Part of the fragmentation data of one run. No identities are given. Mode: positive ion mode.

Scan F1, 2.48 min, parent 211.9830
97.9852 (107) 113.9580 (112) 116.9053 (139) 122.9656 (139) 138.1243 (112) 140.9514 (141) 151.0378 (193) 166.9594 (114)
168.0661 (346) 169.0748 (163) 172.9532 (110) 182.0829 (178) 183.0919 (653) 190.9311 (139) 194.0752 (156) 196.0643 (999)
197.0670 (175) 198.0694 (132)

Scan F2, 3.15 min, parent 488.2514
94.9434 (135) 130.0608 (187) 132.0773 (208) 136.0760 (135) 159.0915 (195) 184.0936 (137) 185.0956 (177) 186.1246 (230)
188.0925 (122) 197.0579 (129) 199.1344 (135) 203.0996 (999) 204.0975 (164) 213.1356 (156) 241.1347 (174) 258.1601 (324)
312.9612 (133) 336.1960 (143)

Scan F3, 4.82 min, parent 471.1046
141.1330 (79) 158.8060 (83) 214.0862 (87) 247.0467 (999) 248.0523 (258) 249.0614 (113) 257.1108 (87) 258.7293 (105)
260.9274 (97) 265.0570 (144) 271.9456 (78) 274.0542 (77) 287.0045 (143) 295.0753 (79) 295.1948 (89) 313.0173 (79)
323.1849 (118) 372.1378 (98)

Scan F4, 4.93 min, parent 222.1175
114.9467 (120) 117.1567 (167) 125.0361 (103) 126.0306 (134) 128.0491 (116) 129.0433 (120) 130.0378 (142) 136.9328 (136)
139.9288 (107) 145.0492 (134) 152.0434 (116) 153.0441 (192) 154.9419 (107) 167.9752 (101) 170.0554 (210) 179.0587 (999)
207.0511 (332) 207.1082 (111)

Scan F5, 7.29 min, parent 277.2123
80.9949 (140) 95.0867 (138) 120.0751 (143) 130.0738 (162) 146.0621 (187) 147.0663 (184) 149.0171 (259) 155.0954 (169)
175.0605 (999) 176.0625 (151) 188.0692 (206) 198.0867 (162) 202.0820 (439) 235.1602 (138) 237.1131 (143) 252.9522 (121)
258.1535 (156) 275.1890 (248)

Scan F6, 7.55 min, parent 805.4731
100.0903 (109) 122.1098 (103) 180.8931 (96) 184.0755 (149) 189.1010 (115) 209.0702 (104) 209.1191 (111) 301.3027 (100)
348.1539 (96) 359.2816 (145) 381.2742 (107) 410.0949 (119) 495.3860 (114) 527.3184 (999) 528.3200 (476) 529.3302 (128)
549.3071 (194) 559.7131 (98)

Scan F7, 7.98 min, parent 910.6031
126.0752 (153) 162.0762 (485) 178.9965 (136) 211.1411 (136) 265.1666 (146) 384.9694 (143) 393.1166 (165) 523.8400 (141)
553.3370 (564) 553.7733 (155) 554.3297 (182) 554.3432 (172) 555.3394 (158) 575.5140 (198) 577.5165 (999) 578.5261 (349)
634.6058 (141) 910.5973 (179)

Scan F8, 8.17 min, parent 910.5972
144.0630 (158) 162.0768 (565) 163.0802 (128) 186.0702 (143) 208.0016 (128) 265.2536 (141) 313.2700 (175) 355.3290 (130)
359.2592 (137) 377.2622 (237) 408.0511 (130) 444.4991 (141) 467.2889 (156) 494.2479 (158) 577.5176 (999) 578.5248 (447)
579.5355 (143) 910.5982 (259)

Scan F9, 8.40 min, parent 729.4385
183.1615 (97) 184.0736 (206) 190.0914 (96) 205.1506 (97) 315.1062 (408) 377.2725 (124) 402.2500 (99) 403.2946 (107)
407.2785 (97) 437.3308 (346) 438.3186 (126) 531.2829 (227) 531.2931 (209) 532.2907 (104) 560.3251 (134) 583.3896 (203)
589.5196 (116) 729.4397 (999)

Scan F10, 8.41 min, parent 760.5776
98.9794 (135) 133.0855 (129) 167.9856 (144) 184.0738 (999) 185.0744 (129) 204.0804 (156) 233.1052 (196) 286.2037 (133)
305.0086 (127) 347.2597 (140) 349.2666 (144) 378.3208 (148) 379.3121 (139) 407.2827 (265) 430.2576 (119) 525.3658 (140)
566.4047 (119) 599.7753 (144)

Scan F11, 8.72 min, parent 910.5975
144.0625 (57) 162.0760 (300) 208.0015 (54) 265.2830 (51) 307.7150 (54) 313.2630 (86) 327.0589 (67) 339.2769 (68)
340.2855 (57) 379.2881 (112) 433.2855 (53) 552.1768 (63) 576.5181 (72) 577.5165 (999) 578.5228 (353) 579.5316 (96)
581.3718 (56) 910.5971 (163)

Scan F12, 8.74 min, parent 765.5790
164.0027 (53) 184.0733 (279) 230.1367 (41) 379.2801 (64) 379.3246 (46) 407.2756 (54) 408.2780 (53) 409.2907 (999)
410.2949 (305) 411.2892 (96) 412.2935 (46) 422.2503 (40) 422.2945 (42) 440.5133 (41) 763.5300 (55)

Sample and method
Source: Pseudomonas aeruginosa
Mass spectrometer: maXis
Treatment: no bicarbonate (control)
Strain: PA14
Dataset: Bicarbonate and Pseudomonas 3D
